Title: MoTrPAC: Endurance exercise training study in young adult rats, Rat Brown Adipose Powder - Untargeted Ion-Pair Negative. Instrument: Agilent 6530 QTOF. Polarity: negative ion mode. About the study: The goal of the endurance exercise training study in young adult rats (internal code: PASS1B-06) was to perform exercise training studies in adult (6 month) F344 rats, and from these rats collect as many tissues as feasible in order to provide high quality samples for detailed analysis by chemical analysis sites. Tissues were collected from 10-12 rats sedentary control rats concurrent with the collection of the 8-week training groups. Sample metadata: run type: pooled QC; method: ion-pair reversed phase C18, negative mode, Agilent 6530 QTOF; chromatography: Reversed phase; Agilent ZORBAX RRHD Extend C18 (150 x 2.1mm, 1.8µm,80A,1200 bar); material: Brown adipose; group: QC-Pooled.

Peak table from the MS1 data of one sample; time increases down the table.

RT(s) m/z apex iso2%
452 552.064 2.3e3 -
452 493.963 2.2e3 -
452 302.988 2.1e3 -
453 709.128 9.0e3 -
453 313.990 8.3e3 -
453 490.987 7.3e3 -
453 408.985 7.3e3 -
453 393.018 6.5e3 -
453 332.997 5.3e3 -
453 276.942 4.3e3 -
453 350.109 3.9e3 -
453 328.938 3.4e3 -
453 565.992 3.0e3 -
453 282.959 2.9e3 -
453 242.965 2.8e3 -
453 654.993 2.7e3 -
453 466.183 2.7e3 -
453 512.969 2.6e3 -
453 382.946 2.6e3 -
453 430.971 2.5e3 -
453 600.968 2.4e3 -
453 211.002 2.2e3 -
453 370.948 2.1e3 -
454 415.000 6.6e3 -
454 572.989 4.9e3 -
454 395.992 2.4e3 -
454 417.976 2.3e3 -
455 429.119 3.2e3 -
455 743.106 2.4e3 -
455 368.930 2.3e3 -
455 558.965 2.3e3 -
456 99.927 2.9e3 -
456 882.160 2.8e3 -
457 316.980 5.0e3 -
457 440.969 3.6e3 -
457 474.969 3.5e3 -
457 117.930 2.5e3 -
457 662.989 2.1e3 -
458 463.013 9.0e3 -
458 454.173 4.4e3 -
458 482.982 3.5e3 -
458 511.018 2.8e3 -
458 215.922 2.3e3 -
458 442.970 2.2e3 -
458 390.000 2.1e3 -
459 296.185 5.6e3 -
459 469.029 3.5e3 -
459 223.020 2.5e3 -
459 520.984 2.5e3 -
459 518.952 2.1e3 -
460 1062.018 6.8e3 -
460 236.971 5.7e3 -
460 388.026 2.2e3 -
461 372.171 4.3e3 -
461 416.981 4.2e3 -
461 358.951 3.5e3 -
461 556.972 2.9e3 -
461 343.969 2.3e3 -
461 261.030 2.3e3 -
461 628.997 2.2e3 -
461 604.969 2.2e3 -
461 524.974 2.1e3 -
461 284.045 2.1e3 -
461 527.006 2.0e3 -
461 185.044 2.0e3 -
462 516.956 4.3e3 -
462 347.013 3.5e3 -
462 522.966 3.3e3 -
462 378.187 3.0e3 -
462 540.972 3.0e3 -
462 545.015 2.8e3 -
462 464.988 2.6e3 -
462 382.984 2.6e3 -
462 188.018 2.5e3 -
462 538.997 2.4e3 -
462 318.976 2.3e3 -
462 536.175 2.1e3 -
462 702.094 2.1e3 -
462 606.992 2.1e3 -
462 822.138 2.1e3 -
463 305.025 8.1e3 -
463 306.049 6.1e3 -
463 407.019 5.3e3 -
463 425.973 3.7e3 -
463 731.110 2.9e3 -
463 394.028 2.7e3 -
463 622.974 2.5e3 -
463 511.228 2.5e3 -
463 546.991 2.4e3 -
463 472.147 2.4e3 -
463 651.034 2.2e3 -
463 424.002 2.1e3 -
464 387.026 7.0e3 -
464 335.103 4.1e3 -
464 390.144 3.9e3 -
464 409.995 3.9e3 -
464 482.997 3.8e3 -
464 489.026 3.6e3 -
464 604.977 3.0e3 -
464 565.003 2.9e3 -
464 429.012 2.5e3 -
464 343.033 2.5e3 -
464 491.999 2.3e3 -
464 467.019 2.0e3 -
465 366.027 6.9e3 -
465 480.986 6.1e3 -
465 388.012 4.0e3 -
465 357.087 2.5e3 -
465 299.159 2.3e3 -
465 173.014 2.1e3 -
466 341.023 6.8e3 -
466 438.992 3.7e3 -
466 445.011 3.4e3 -
466 520.994 3.3e3 -
466 507.974 2.9e3 -
466 356.994 2.2e3 -
467 234.045 8.1e3 -
467 143.992 6.9e3 -
467 372.047 6.7e3 -
467 363.007 4.4e3 -
467 319.022 4.0e3 -
467 383.985 2.8e3 -
467 237.952 2.3e3 -
468 465.987 2.7e3 -
469 219.979 6.0e3 -
469 343.999 5.1e3 -
469 222.953 2.6e3 -
469 301.982 2.6e3 -
472 605.040 2.7e3 -
472 82.955 2.3e3 -
473 583.058 9.1e3 -
473 429.988 8.7e3 -
473 78.960 4.3e3 -
473 471.040 3.9e3 -
473 441.946 3.4e3 -
473 769.989 3.1e3 -
473 482.998 3.1e3 -
473 103.041 3.0e3 -
473 211.002 3.0e3 -
473 553.048 2.9e3 -
473 440.966 2.8e3 -
473 465.024 2.7e3 -
473 789.005 2.4e3 -
473 442.987 2.1e3 -
473 746.990 2.1e3 -
473 929.075 2.0e3 -
473 428.974 2.0e3 -
474 427.014 1.0e4 -
474 386.025 8.7e3 -
474 748.007 6.9e3 -
474 438.970 5.6e3 -
474 691.030 5.2e3 -
474 685.017 4.8e3 -
474 280.023 4.7e3 -
474 1031.031 3.6e3 -
474 302.005 3.6e3 -
474 690.061 3.3e3 -
474 696.082 2.6e3 -
474 1116.005 2.4e3 -
474 528.018 2.4e3 -
474 388.082 2.2e3 -
474 520.973 2.2e3 -
474 745.033 2.2e3 -
474 706.993 2.1e3 -
475 423.969 8.7e3 -
475 1009.049 7.6e3 21
475 503.000 6.3e3 -
475 486.968 6.3e3 -
475 762.118 4.8e3 -
475 1100.040 4.4e3 -
475 505.976 4.3e3 -
475 483.993 3.8e3 -
475 1086.154 3.7e3 -
475 1094.023 3.5e3 -
475 767.022 3.5e3 -
475 768.973 2.8e3 -
475 842.054 2.5e3 -
475 661.083 2.3e3 -
476 492.984 8.0e3 -
476 481.018 4.7e3 -
476 839.005 4.0e3 -
476 96.970 3.6e3 -
476 509.017 3.4e3 -
476 524.981 3.3e3 -
476 508.951 2.9e3 -
476 832.984 2.8e3 -
476 923.978 2.2e3 -
480 1019.053 4.3e3 -
480 1041.032 2.9e3 -
480 1078.030 2.4e3 -
480 225.910 2.1e3 -
481 444.981 5.5e3 -
481 1034.061 4.9e3 -
481 1087.021 4.2e3 -
481 801.990 3.3e3 -
481 214.167 3.3e3 -
481 516.960 3.2e3 -
481 1056.043 3.0e3 -
481 832.964 2.0e3 -
482 384.006 8.1e3 -
482 368.996 6.9e3 -
482 446.934 6.8e3 -
482 817.001 6.3e3 -
482 407.015 3.9e3 -
482 795.974 3.8e3 -
482 461.944 3.4e3 -
482 462.956 3.1e3 -
482 78.954 2.7e3 -
482 450.993 2.7e3 -
482 754.009 2.3e3 -
482 1076.568 2.1e3 -
482 453.968 2.1e3 -
483 1088.089 1.0e4 17
483 1117.040 8.2e3 -
483 1102.031 7.6e3 20
483 1110.071 5.1e3 -
483 983.926 4.2e3 -
483 832.009 3.9e3 -
483 459.990 3.7e3 -
483 447.947 3.0e3 -
483 1132.052 2.8e3 -
483 510.942 2.5e3 -
483 902.555 2.2e3 -
483 1084.067 2.1e3 -
484 748.031 4.4e3 -
484 810.983 4.3e3 -
484 141.007 2.3e3 -
484 525.953 2.2e3 -
484 607.029 2.0e3 -
485 297.056 2.6e3 -
485 59.010 2.5e3 -
488 219.978 3.8e3 -
488 214.181 3.6e3 -
488 408.006 2.5e3 -
489 463.003 2.3e3 -
491 456.156 2.1e3 -
493 217.003 5.1e3 -
493 225.927 4.1e3 -
494 161.914 3.9e3 -
494 299.006 3.7e3 -
494 141.017 3.0e3 -
494 243.900 2.0e3 -
495 306.050 2.6e3 -
495 222.952 2.3e3 -
496 383.983 2.4e3 -
498 234.976 2.2e3 -
499 381.010 2.7e3 -
500 116.929 2.6e3 -
501 356.103 8.5e3 -
501 296.083 7.4e3 -
501 366.026 4.9e3 -
501 372.046 4.6e3 -
501 359.078 4.0e3 -
507 859.218 4.6e3 16
507 124.984 2.3e3 -
508 115.921 2.5e3 -
509 321.049 2.2e3 -
511 510.061 6.6e3 -
511 360.073 5.8e3 -
511 513.036 5.2e3 -
511 730.119 4.9e3 -
511 507.019 4.4e3 -
511 526.027 3.7e3 -
511 670.092 3.3e3 -
511 96.970 3.2e3 -
512 504.045 7.6e3 -
512 368.038 7.0e3 -
512 1054.199 6.7e3 -
512 791.088 5.5e3 -
512 1073.155 4.3e3 -
512 1059.157 4.0e3 -
512 896.618 3.2e3 -
512 580.184 2.9e3 -
512 1081.141 2.7e3 -
512 61.616 2.4e3 -
512 59.802 2.1e3 -
513 794.059 8.3e3 12
513 1077.181 7.6e3 -
513 78.960 6.7e3 -
513 1062.666 5.9e3 -
513 459.197 4.5e3 -
513 1096.103 4.2e3 51
513 450.040 4.1e3 -
513 1070.154 4.1e3 -
513 443.986 4.1e3 -
513 737.083 4.0e3 -
513 1140.106 3.7e3 -
513 211.001 3.6e3 -
513 885.625 3.5e3 -
513 59.960 3.3e3 -
513 666.109 3.0e3 -
513 63.454 2.8e3 -
513 731.079 2.5e3 -
513 316.073 2.5e3 -
513 61.063 2.4e3 -
513 729.112 2.4e3 -
513 61.697 2.3e3 -
513 274.024 2.2e3 -
513 899.625 2.2e3 -
513 59.880 2.1e3 -
513 956.192 2.0e3 -
514 793.045 8.0e3 -
514 300.107 6.6e3 -
514 461.997 4.6e3 48
514 813.072 3.7e3 -
514 672.121 2.8e3 -
514 888.634 2.5e3 -
514 1162.087 2.4e3 -
514 1160.137 2.2e3 -
514 1076.177 2.1e3 -
514 132.924 2.1e3 -
515 672.169 7.4e3 -
515 1163.103 4.7e3 19
515 815.027 3.4e3 -
515 816.045 3.1e3 -
515 1100.118 2.8e3 -
516 429.062 8.2e3 -
516 1169.122 4.8e3 23
516 879.039 2.7e3 -
516 529.002 2.4e3 -
517 516.011 9.9e3 -
517 509.994 4.9e3 -
517 606.086 3.9e3 -
517 532.043 2.3e3 -
517 535.019 2.2e3 -
518 885.055 4.0e3 -
518 1011.311 2.7e3 -
519 594.972 2.0e3 -
520 600.989 3.5e3 -
521 161.914 4.1e3 -
522 855.226 2.3e3 -
524 786.198 4.0e3 -
524 130.944 3.6e3 -
524 381.010 2.4e3 -
525 299.006 2.8e3 -
525 446.997 2.1e3 -
526 143.991 2.5e3 -
526 869.215 2.2e3 -
529 219.978 3.2e3 -
531 124.984 2.2e3 -
534 280.159 2.9e3 -
534 383.984 2.1e3 -
535 326.194 2.2e3 -
538 225.927 4.5e3 -
541 602.090 8.3e3 -
541 328.045 7.2e3 -
541 582.190 4.5e3 -
543 980.188 4.3e3 -
543 671.074 2.5e3 -
544 667.064 5.3e3 60
544 718.149 3.9e3 -
544 1069.204 3.6e3 51
544 652.171 3.4e3 -
544 731.099 2.0e3 -
545 457.053 2.8e3 -
546 844.359 2.6e3 20
546 412.103 2.3e3 -
547 779.218 4.9e3 24
547 817.162 2.5e3 -
547 657.107 2.4e3 -
547 734.067 2.3e3 -
547 1195.288 2.1e3 -
547 1007.237 2.0e3 -
548 1166.274 5.1e3 35
548 395.088 4.6e3 -
548 576.105 4.5e3 -
548 1188.256 2.9e3 -
548 826.110 2.5e3 -
549 716.176 2.8e3 -
549 1003.192 2.0e3 -
550 146.966 9.0e3 -
550 117.019 8.2e3 -
550 391.048 3.5e3 -
550 625.160 2.4e3 -
551 966.211 2.9e3 -
551 214.988 2.1e3 -
552 1033.215 5.9e3 -
552 338.066 4.6e3 -
552 194.049 3.5e3 -
552 798.113 3.0e3 -
552 376.043 2.3e3 -
552 587.078 2.2e3 -
553 987.166 4.6e3 18
553 350.036 4.3e3 -
553 776.133 4.0e3 -
553 565.096 2.9e3 -
553 516.114 2.1e3 -
554 629.135 9.8e3 -
554 881.084 5.6e3 -
554 670.049 4.7e3 -
554 232.011 3.0e3 -
554 888.102 2.9e3 -
554 979.162 2.7e3 -
554 218.967 2.5e3 -
555 1065.164 9.4e3 -
555 1170.680 9.3e3 -
555 192.018 8.3e3 -
555 1160.194 7.9e3 -
555 176.936 7.8e3 -
555 959.646 7.7e3 -
